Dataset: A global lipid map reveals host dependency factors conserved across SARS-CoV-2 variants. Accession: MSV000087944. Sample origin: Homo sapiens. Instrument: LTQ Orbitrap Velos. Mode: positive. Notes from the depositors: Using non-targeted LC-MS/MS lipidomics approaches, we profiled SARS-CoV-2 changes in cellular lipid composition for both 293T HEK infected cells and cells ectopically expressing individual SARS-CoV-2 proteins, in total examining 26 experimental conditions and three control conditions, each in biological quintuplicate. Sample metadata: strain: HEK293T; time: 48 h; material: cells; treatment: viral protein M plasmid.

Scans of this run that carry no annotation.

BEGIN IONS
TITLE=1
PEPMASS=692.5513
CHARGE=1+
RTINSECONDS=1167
184.0740 100
185.0776 26
186.0785 12
692.5570 6
END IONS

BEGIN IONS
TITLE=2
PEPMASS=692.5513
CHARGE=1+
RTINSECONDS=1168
184.0750 100
185.0794 30
186.0524 12
451.4107 5
452.4284 4
END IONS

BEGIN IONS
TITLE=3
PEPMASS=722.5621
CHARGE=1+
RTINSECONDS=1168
184.0737 100
185.0773 26
186.0781 12
722.5582 8
END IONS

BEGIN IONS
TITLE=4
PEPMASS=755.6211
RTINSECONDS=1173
184.0465 100
185.0472 23
186.0666 8
572.6252 3
695.4805 7
696.5059 12
END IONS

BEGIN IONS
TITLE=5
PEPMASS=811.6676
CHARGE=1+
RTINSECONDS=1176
184.1103 19
185.1180 5
186.1895 4
208.0929 4
506.3934 4
528.4153 3
529.3821 5
714.7516 7
725.6714 5
751.4417 3
752.9263 11
753.7247 100
794.5353 7
END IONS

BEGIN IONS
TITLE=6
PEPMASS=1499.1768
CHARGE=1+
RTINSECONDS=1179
746.5703 100
747.6411 3
753.0355 15
753.6372 89
760.5638 13
767.6595 14
929.6412 5
936.7961 4
1440.2076 5
END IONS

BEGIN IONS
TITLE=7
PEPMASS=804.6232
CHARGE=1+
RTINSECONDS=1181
161.1468 6
184.0735 100
191.8107 5
257.1321 6
362.2964 7
370.3755 7
378.8574 6
605.5548 43
619.5616 13
652.2159 7
663.5370 12
673.5256 6
731.7736 7
END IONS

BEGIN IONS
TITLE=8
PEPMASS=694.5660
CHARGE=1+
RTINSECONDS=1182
184.0739 100
185.0775 28
186.0782 12
END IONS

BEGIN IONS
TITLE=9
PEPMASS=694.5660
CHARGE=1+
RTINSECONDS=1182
184.0322 100
185.0457 34
186.0694 15
END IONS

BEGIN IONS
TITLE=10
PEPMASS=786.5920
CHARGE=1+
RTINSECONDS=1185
184.0738 100
185.0775 21
186.0781 6
END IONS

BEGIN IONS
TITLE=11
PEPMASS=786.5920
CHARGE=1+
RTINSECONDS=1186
184.0694 100
185.0516 20
186.0678 5
504.3442 4
727.5330 3
743.5406 6
786.5941 11
END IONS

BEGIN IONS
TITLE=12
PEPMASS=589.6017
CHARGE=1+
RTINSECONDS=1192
145.1148 8
195.1541 25
213.1473 12
251.2599 16
289.1986 12
339.8589 5
351.3886 11
433.4519 12
473.4522 9
513.5661 93
530.7454 6
531.6071 100
533.5282 12
547.4998 16
571.6397 20
END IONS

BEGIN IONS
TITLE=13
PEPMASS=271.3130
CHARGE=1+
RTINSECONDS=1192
81.0613 31
82.1058 100
107.1157 11
130.1675 6
135.1255 21
150.1918 10
163.1412 35
230.1018 42
254.2990 34
END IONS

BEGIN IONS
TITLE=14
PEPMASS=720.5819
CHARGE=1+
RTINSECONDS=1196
184.0738 100
185.0774 28
186.0782 11
END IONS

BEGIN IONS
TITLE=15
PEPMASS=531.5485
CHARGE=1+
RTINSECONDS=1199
105.0008 12
167.8927 5
183.0573 5
184.0704 10
184.1809 5
188.1394 5
188.7768 4
199.0090 6
215.8369 5
259.3140 11
271.3133 100
273.9401 5
289.3229 22
348.3217 5
425.4200 5
END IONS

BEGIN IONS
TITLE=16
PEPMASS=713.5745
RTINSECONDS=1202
226.2239 4
369.3470 12
399.3597 13
570.5455 13
571.5509 13
572.5547 100
END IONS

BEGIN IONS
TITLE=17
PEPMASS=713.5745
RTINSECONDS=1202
570.5864 11
571.7187 18
572.6080 100
END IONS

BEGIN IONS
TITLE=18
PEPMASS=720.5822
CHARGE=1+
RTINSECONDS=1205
184.0740 100
185.0775 27
186.0783 12
END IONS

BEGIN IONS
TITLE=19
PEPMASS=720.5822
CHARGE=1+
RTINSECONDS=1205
184.0279 100
185.0098 32
186.0213 12
END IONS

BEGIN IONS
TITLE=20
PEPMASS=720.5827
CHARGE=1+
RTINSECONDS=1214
184.0739 100
185.0775 26
186.0783 11
END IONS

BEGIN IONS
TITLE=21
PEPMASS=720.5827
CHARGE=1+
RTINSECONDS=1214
184.0712 100
185.0570 29
186.0903 12
END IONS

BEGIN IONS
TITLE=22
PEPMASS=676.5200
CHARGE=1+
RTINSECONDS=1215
95.0863 3
97.1018 4
111.1178 3
121.1020 4
124.9384 4
135.1177 3
149.1333 3
237.2231 3
266.2845 8
267.2880 7
268.2931 4
311.2592 63
312.2625 100
313.2657 57
364.2618 7
365.2661 11
366.2678 9
535.5119 7
END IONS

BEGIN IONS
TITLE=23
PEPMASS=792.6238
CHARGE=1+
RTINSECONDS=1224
183.9715 22
605.6306 5
606.6803 14
607.5848 42
650.6708 4
651.5905 100
732.5997 11
733.5778 39
734.6351 92
749.6159 7
774.6669 21
END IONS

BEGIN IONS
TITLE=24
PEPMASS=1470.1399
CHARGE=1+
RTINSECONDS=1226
734.6351 59
735.6271 100
736.5929 57
748.6309 9
749.6110 13
750.6353 7
918.6287 6
919.6697 4
1411.2642 5
END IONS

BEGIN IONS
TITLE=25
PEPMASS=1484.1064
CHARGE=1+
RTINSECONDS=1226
575.5386 6
712.6600 10
735.7080 9
737.1694 6
738.8931 7
740.5079 3
747.9005 34
750.4928 31
754.6284 19
757.6068 20
760.8041 14
765.6106 12
766.7264 8
984.4354 8
1112.8970 100
1117.4225 59
END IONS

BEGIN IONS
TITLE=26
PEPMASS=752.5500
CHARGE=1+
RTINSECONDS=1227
267.2989 4
361.3272 5
362.3256 9
363.3909 8
364.3219 80
365.2976 100
366.2993 59
387.3478 33
388.3331 65
389.3551 51
390.3342 24
391.3129 34
392.3382 22
611.5671 10
693.7073 4
709.5533 7
733.7576 5
734.6377 70
END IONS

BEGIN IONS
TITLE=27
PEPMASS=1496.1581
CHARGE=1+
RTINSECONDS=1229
734.5752 58
735.5917 85
736.5894 42
748.6238 7
749.5840 14
750.5989 6
760.5853 61
761.6250 100
762.6068 51
774.5883 8
775.6340 12
776.5887 8
917.8848 4
943.7172 4
944.6332 7
945.7010 5
1436.2427 3
1437.1733 9
END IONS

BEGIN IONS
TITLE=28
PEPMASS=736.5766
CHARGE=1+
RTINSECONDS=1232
184.0737 100
185.0773 25
186.0781 11
END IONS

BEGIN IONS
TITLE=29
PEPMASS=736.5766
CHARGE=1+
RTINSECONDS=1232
184.0577 100
185.0714 29
186.0627 14
END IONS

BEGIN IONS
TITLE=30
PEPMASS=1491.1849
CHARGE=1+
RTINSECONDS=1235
730.5032 6
731.6428 57
760.0361 9
760.6748 81
774.6700 8
942.2158 4
943.6415 100
END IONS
